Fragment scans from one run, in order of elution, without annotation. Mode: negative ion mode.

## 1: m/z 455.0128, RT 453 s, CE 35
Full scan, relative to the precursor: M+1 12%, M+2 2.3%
59.0135:487 69.0723:23 112.1082:28 127.0008:921 141.0165:999 188.9406:27 209.0037:125 223.0198:71 230.7668:23 271.2243:33 278.2142:25 291.0072:34 311.9082:26 323.7263:30

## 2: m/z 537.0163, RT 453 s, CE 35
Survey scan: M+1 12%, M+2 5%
59.0136:301 64.9853:46 114.8669:46 127.0009:684 141.0165:999 206.0834:50 209.0040:99 218.8735:45 223.0196:138 261.1068:49 291.0073:160 305.0229:102 318.7879:56 461.0348:54

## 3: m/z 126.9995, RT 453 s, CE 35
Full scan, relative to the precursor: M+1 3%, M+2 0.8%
59.0135:999

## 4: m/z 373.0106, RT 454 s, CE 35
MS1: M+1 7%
59.0135:633 74.0625:46 81.9937:57 86.0193:56 127.0008:999 141.0164:696 181.8565:50 192.0925:49 246.0486:52 321.8180:58

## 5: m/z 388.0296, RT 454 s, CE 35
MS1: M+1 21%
59.0135:819 60.0167:84 64.8960:37 67.9542:38 127.0007:75 141.0165:999 142.0198:335 224.9325:50 275.2910:47

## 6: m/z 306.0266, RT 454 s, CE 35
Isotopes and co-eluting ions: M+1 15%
59.0135:999 60.0169:189 123.0411:24 127.0007:53 141.0164:502 142.0197:238 221.7816:24

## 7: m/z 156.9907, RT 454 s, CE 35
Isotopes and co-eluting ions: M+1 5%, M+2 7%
59.0135:999

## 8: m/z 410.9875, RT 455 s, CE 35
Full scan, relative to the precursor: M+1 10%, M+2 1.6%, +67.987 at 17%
50.0095:58 59.0135:608 120.1593:67 141.0165:670 196.9859:66 246.9810:999 259.1883:65 315.3038:61 328.9839:151 397.3956:58

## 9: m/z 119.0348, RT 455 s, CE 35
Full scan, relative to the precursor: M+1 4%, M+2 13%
59.0135:999

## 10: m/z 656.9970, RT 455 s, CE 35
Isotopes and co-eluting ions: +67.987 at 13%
59.0134:360 68.0623:239 74.0642:219 124.8466:205 141.0163:652 150.0094:303 155.0512:234 178.1142:234 242.1659:236 246.9806:999 328.9839:855 410.9868:578

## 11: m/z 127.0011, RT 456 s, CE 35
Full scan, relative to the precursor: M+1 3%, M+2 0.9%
59.0135:999

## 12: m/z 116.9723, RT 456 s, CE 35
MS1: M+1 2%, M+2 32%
59.0135:999 61.9132:126 73.0290:146 99.9252:512

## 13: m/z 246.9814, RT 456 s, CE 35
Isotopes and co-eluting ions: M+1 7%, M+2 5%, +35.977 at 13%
59.0135:999 116.1455:46 141.0165:362

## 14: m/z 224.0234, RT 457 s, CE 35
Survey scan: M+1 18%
59.0135:999 60.0168:305 93.1031:31 141.0163:113 142.0195:145 155.0181:31 171.7880:34 220.0605:37 222.1329:31

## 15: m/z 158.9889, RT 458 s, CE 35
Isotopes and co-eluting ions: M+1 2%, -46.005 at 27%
59.0135:999 60.0167:24 61.0178:55

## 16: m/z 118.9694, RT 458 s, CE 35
59.0136:999

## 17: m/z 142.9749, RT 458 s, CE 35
59.0135:999 60.0168:137 60.9926:29 61.0178:99 99.0060:67

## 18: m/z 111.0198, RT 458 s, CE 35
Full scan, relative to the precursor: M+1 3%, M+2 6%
60.7899:398 67.3293:324 80.1853:429 82.3528:330 83.6670:335 93.4479:322 95.9871:324 106.4648:361 111.0195:999

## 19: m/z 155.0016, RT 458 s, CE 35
59.0135:999 76.9696:23

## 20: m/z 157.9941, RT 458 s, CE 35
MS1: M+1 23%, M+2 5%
59.0135:999 60.0168:302

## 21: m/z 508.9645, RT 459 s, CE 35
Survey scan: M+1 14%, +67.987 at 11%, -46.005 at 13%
59.0134:325 77.8860:149 141.0166:999 149.9799:160 149.9885:180 150.0080:165 168.1462:180 192.0393:145 204.2527:163 209.9414:179 246.9809:867 265.9659:163 328.9840:747 391.3608:153

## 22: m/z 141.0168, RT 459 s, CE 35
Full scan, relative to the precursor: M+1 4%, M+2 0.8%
59.0135:999

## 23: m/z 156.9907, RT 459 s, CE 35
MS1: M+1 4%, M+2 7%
59.0135:999

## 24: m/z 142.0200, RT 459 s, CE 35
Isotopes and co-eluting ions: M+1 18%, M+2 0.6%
59.0135:999 60.0169:217

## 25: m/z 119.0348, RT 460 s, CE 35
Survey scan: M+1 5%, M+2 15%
59.0135:999

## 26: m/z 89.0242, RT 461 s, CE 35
54.0165:419 89.0239:999

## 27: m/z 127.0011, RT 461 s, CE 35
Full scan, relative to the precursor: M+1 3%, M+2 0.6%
59.0135:999

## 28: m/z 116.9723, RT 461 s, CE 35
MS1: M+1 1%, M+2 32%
59.0135:999 75.0473:191 78.9073:156 99.9252:593

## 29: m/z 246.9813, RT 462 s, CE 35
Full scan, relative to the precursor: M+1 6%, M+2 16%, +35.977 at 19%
59.0136:999 64.9737:125 97.9824:114 141.0164:267 169.9929:134 175.0757:151

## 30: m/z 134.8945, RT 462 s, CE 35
76.9333:257 99.9250:392 106.9010:217 107.0356:334 134.8940:999

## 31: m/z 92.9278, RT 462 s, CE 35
54.2521:364 55.5276:434 59.0135:403 59.5697:388 61.0468:340 65.0141:999 67.2846:353 71.2809:348 76.5460:356 80.4425:334

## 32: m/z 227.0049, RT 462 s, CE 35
59.0135:999 148.9727:173 166.9830:275

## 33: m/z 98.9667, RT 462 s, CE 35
52.2326:56 58.5529:52 59.0135:999 60.9926:192 78.6084:57 82.6147:53 91.7466:53 92.5011:51

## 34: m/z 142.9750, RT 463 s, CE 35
59.0135:999 60.0168:95 60.9927:21 61.0177:81 80.9162:27 99.0060:61

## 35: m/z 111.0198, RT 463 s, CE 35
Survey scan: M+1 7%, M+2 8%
50.3751:365 52.4344:490 53.5688:385 54.7142:407 61.8521:420 68.6009:375 68.7218:400 70.9241:394 80.2288:390 97.4125:420 111.0196:999

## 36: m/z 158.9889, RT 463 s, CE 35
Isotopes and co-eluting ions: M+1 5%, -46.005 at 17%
59.0135:999 60.0167:34 61.0178:66

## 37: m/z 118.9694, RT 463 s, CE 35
59.0135:999

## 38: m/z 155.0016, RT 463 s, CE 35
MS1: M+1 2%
59.0135:999

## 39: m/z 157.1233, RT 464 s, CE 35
59.0135:999

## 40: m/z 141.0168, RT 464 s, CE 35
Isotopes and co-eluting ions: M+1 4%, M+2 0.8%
59.0135:999

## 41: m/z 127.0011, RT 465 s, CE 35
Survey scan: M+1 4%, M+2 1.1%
59.0135:999

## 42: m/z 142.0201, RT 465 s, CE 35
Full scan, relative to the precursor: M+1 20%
59.0135:999 60.0169:234

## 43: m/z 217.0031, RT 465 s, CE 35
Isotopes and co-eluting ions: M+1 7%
50.3184:91 54.1340:93 54.3239:84 59.0135:999 66.5859:99 86.2123:90 97.9429:97 100.5758:98 121.3943:108 133.7916:88 140.3315:114 174.9923:178 195.5530:99

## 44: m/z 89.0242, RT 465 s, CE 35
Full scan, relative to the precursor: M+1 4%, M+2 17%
51.1395:462 52.2991:412 52.3515:388 53.6260:360 54.7510:371 85.0357:424 89.0241:999

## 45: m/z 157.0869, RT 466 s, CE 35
59.0135:999

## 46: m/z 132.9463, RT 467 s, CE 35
59.0134:800 71.0134:999 72.9927:382 115.0030:882

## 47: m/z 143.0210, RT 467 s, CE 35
59.0135:999 61.0178:76 80.9163:31 99.0060:57

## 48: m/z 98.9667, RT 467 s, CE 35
59.0135:999 60.9926:216 69.0092:76 83.0090:68

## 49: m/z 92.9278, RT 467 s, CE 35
51.1642:465 55.2485:470 59.0135:490 65.0142:999 68.9301:502

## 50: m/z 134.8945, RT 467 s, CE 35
59.0134:411 99.9253:471 107.0358:328 134.8941:999

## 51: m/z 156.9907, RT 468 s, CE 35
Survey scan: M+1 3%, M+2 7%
59.0135:999

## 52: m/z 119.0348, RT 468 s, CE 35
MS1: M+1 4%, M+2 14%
59.0135:999

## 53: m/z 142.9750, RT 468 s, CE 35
59.0135:999 60.0169:84 60.9926:23 61.0177:53 80.9165:24 99.0061:62

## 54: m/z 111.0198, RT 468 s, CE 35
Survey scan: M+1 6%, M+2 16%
51.7667:294 55.3364:266 58.0145:309 72.2516:393 79.3946:311 80.6182:323 81.6972:285 85.7587:294 90.2078:357 90.5473:359 96.6113:335 103.1698:315 111.0193:999

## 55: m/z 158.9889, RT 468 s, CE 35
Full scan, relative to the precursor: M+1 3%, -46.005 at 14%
59.0135:999 60.0167:41 61.0176:54

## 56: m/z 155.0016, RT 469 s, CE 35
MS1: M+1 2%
59.0135:999

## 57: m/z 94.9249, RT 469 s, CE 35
50.0609:410 55.9594:282 76.9695:999

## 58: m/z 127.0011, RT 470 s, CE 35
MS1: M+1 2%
59.0135:999 65.1917:28 66.5942:21 85.5130:26

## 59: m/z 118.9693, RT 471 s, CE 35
59.0135:999

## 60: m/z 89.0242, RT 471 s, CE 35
50.4988:557 55.8173:533 60.4563:659 70.6754:655 73.8411:599 75.8913:612 76.5327:620 79.7890:561 89.0239:999

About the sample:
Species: Vibrio cholerae
Acquired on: Thermo Fusion Orbitrap
Method: hilic neg
Strain: N16961 background
Material: bacterial cells
This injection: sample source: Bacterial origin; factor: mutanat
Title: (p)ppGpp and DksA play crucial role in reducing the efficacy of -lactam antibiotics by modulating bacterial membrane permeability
